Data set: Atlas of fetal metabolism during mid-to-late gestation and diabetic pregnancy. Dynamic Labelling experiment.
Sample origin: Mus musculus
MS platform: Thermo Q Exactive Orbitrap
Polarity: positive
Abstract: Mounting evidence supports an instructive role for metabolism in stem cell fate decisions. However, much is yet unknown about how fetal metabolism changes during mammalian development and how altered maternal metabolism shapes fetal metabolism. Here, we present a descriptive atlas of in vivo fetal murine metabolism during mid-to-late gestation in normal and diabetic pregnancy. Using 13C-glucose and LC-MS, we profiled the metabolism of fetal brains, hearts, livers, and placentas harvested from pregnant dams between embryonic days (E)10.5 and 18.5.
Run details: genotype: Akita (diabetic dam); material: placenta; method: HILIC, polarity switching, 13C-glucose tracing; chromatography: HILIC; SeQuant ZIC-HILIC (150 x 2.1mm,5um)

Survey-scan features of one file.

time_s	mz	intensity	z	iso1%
590	262.050	3.3e4	-	-
590	194.117	3.3e4	-	-
590	309.164	2.9e4	-	-
590	159.112	2.6e4	-	-
590	190.107	2.6e4	-	-
590	248.076	2.6e4	-	-
590	777.068	2.6e4	-	-
590	142.086	2.5e4	-	-
590	279.092	2.2e4	-	-
590	484.275	2.2e4	-	-
590	168.068	1.7e4	-	-
590	154.086	1.6e4	-	-
590	669.076	1.3e4	-	-
590	466.012	1.3e4	-	-
590	427.094	1.1e4	-	-
590	333.085	1.1e4	-	-
590	790.572	1.1e4	-	-
590	366.209	1.1e4	-	-
590	290.268	1.0e4	-	-
590	799.052	9.9e3	-	-
590	423.182	9.6e3	-	-
590	147.080	9.2e3	-	-
590	234.184	9.0e3	-	-
590	127.086	8.7e3	-	-
590	228.122	8.5e3	-	-
590	226.179	7.0e3	-	-
590	220.132	6.9e3	-	-
590	226.107	6.9e3	-	-
590	283.282	6.6e3	-	-
590	157.122	5.6e3	-	-
590	180.101	5.2e3	-	-
590	238.179	4.9e3	-	-
590	140.107	4.3e3	-	-
590	227.200	4.3e3	-	-
593	556.136	8.2e4	1	19
593	277.102	5.4e4	-	-
593	278.571	4.6e4	-	-
593	846.305	4.6e4	1	38
593	851.261	3.9e4	1	39
593	313.063	3.9e4	-	-
593	829.279	3.9e4	1	39
593	190.049	3.8e4	1	14
593	315.078	3.7e4	-	-
593	400.144	3.2e4	-	-
593	134.044	2.2e4	-	-
593	228.195	1.9e4	-	-
593	790.800	1.4e4	-	-
593	183.965	1.2e4	-	-
593	212.111	1.1e4	-	-
593	230.247	1.1e4	-	-
593	112.076	8.2e3	-	-
593	153.102	7.0e3	-	-
593	256.262	6.7e3	-	-
593	176.128	5.3e3	-	-
593	151.086	4.9e3	-	-
593	193.158	4.8e3	-	-
593	187.096	4.4e3	-	-
597	258.109	6.1e4	-	-
597	262.887	3.5e4	-	-
597	263.086	3.2e4	-	-
597	284.869	2.5e4	-	-
597	230.095	2.4e4	-	-
597	204.912	2.4e4	-	-
597	245.076	2.3e4	-	-
597	562.196	2.0e4	-	-
597	180.894	1.8e4	-	-
597	354.025	1.2e4	-	-
597	559.156	1.2e4	-	-
597	654.058	1.1e4	-	-
597	284.878	8.7e3	-	-
597	222.112	8.3e3	-	-
597	790.647	7.2e3	-	-
600	355.017	3.4e4	-	-
600	285.068	9.2e3	-	-
603	123.964	3.8e3	-	-
603	186.185	2.5e3	-	-
607	142.948	7.6e4	-	-
607	186.911	6.5e4	-	-
607	136.021	5.5e4	1	8
607	130.086	3.8e4	-	-
607	226.904	3.0e4	-	-
607	227.115	2.9e4	-	-
607	220.924	2.9e4	-	-
607	405.198	2.7e4	1	25
607	146.165	1.9e4	-	-
607	249.071	1.8e4	-	-
607	242.906	1.7e4	-	-
607	180.903	1.7e4	-	-
607	122.081	1.6e4	-	-
607	112.108	1.6e4	-	-
607	266.896	1.4e4	-	-
607	250.891	1.4e4	-	-
607	124.937	1.4e4	-	-
607	354.034	1.3e4	-	-
607	252.024	1.3e4	-	-
607	207.971	1.1e4	-	-
607	202.885	1.0e4	-	-
607	130.122	1.0e4	-	-
607	202.068	1.0e4	-	-
607	112.117	9.7e3	-	-
607	262.906	9.2e3	-	-
607	284.888	9.0e3	-	-
607	264.888	8.9e3	-	-
607	80.050	7.7e3	-	-
607	121.966	7.5e3	-	-
607	146.925	7.4e3	-	-
607	242.878	6.9e3	-	-
607	84.081	6.8e3	-	-
607	246.921	6.7e3	-	-
607	421.171	6.7e3	-	-
607	120.966	6.3e3	-	-
607	366.872	6.2e3	-	-
607	101.071	6.2e3	-	-
607	83.086	6.2e3	-	-
607	335.156	6.1e3	-	-
607	258.278	6.1e3	-	-
607	209.059	6.0e3	-	-
607	198.943	5.9e3	-	-
607	149.117	5.8e3	-	-
607	324.898	5.6e3	-	-
607	124.112	5.3e3	-	-
607	110.097	5.2e3	-	-
607	346.880	5.1e3	-	-
607	218.936	5.0e3	-	-
607	185.153	4.9e3	-	-
607	87.056	4.7e3	-	-
607	204.922	4.5e3	-	-
607	332.867	4.5e3	-	-
607	103.087	4.2e3	-	-
607	172.169	4.1e3	-	-
607	202.933	4.1e3	-	-
607	112.119	3.9e3	-	-
607	152.070	3.8e3	-	-
610	360.011	8.2e3	-	-
610	168.989	7.9e3	-	-
610	775.209	7.3e3	-	-
613	338.029	3.4e4	-	-
613	259.020	7.5e3	-	-
617	627.197	1.1e4	-	-
617	213.184	2.5e3	-	-
620	258.109	7.2e4	-	-
620	628.064	6.7e4	1	21
620	144.101	4.1e4	-	-
620	650.045	4.1e4	1	19
620	148.060	3.7e4	-	-
620	209.068	3.3e4	-	-
620	146.117	3.0e4	-	-
620	672.027	2.0e4	-	-
620	137.045	2.0e4	-	-
620	152.056	1.8e4	-	-
620	84.045	1.6e4	-	-
620	158.117	1.6e4	-	-
620	203.052	1.3e4	-	-
620	119.084	1.2e4	-	-
620	694.009	9.6e3	-	-
620	612.102	7.6e3	-	-
620	160.966	5.7e3	-	-
620	234.064	5.2e3	-	-
620	115.050	4.7e3	-	-
620	234.087	4.6e3	-	-
620	234.066	4.1e3	-	-
624	484.974	6.5e4	-	-
624	188.115	4.1e4	-	-
624	466.011	4.0e4	-	-
624	375.222	2.8e4	-	-
624	102.128	2.1e4	-	-
624	506.956	1.9e4	-	-
624	487.993	1.8e4	-	-
624	502.000	1.4e4	-	-
624	528.938	1.3e4	-	-
624	509.975	8.7e3	-	-
624	112.076	7.1e3	-	-
624	212.074	3.9e3	-	-
624	232.040	3.5e3	-	-
624	96.045	3.4e3	-	-
627	194.098	5.8e3	-	-
627	380.873	3.6e3	-	-
627	186.076	2.8e3	-	-
627	326.880	2.6e3	-	-
631	97.029	5.1e3	-	-
631	157.080	3.9e3	-	-
631	171.100	3.4e3	-	-
631	87.044	3.2e3	-	-
634	537.097	4.6e4	2	41
634	548.088	8.9e3	-	-
634	187.107	4.0e3	-	-
637	258.979	7.9e4	-	-
637	205.129	7.3e4	-	-
637	280.961	3.5e4	-	-
637	230.989	2.9e4	-	-
637	154.969	2.3e4	-	-
637	252.971	2.3e4	-	-
637	210.060	2.1e4	-	-
637	147.028	1.6e4	-	-
637	147.112	1.3e4	-	-
637	320.953	1.2e4	-	-
637	356.955	1.2e4	-	-
637	306.074	1.1e4	-	-
637	274.953	1.1e4	-	-
637	132.987	8.3e3	-	-
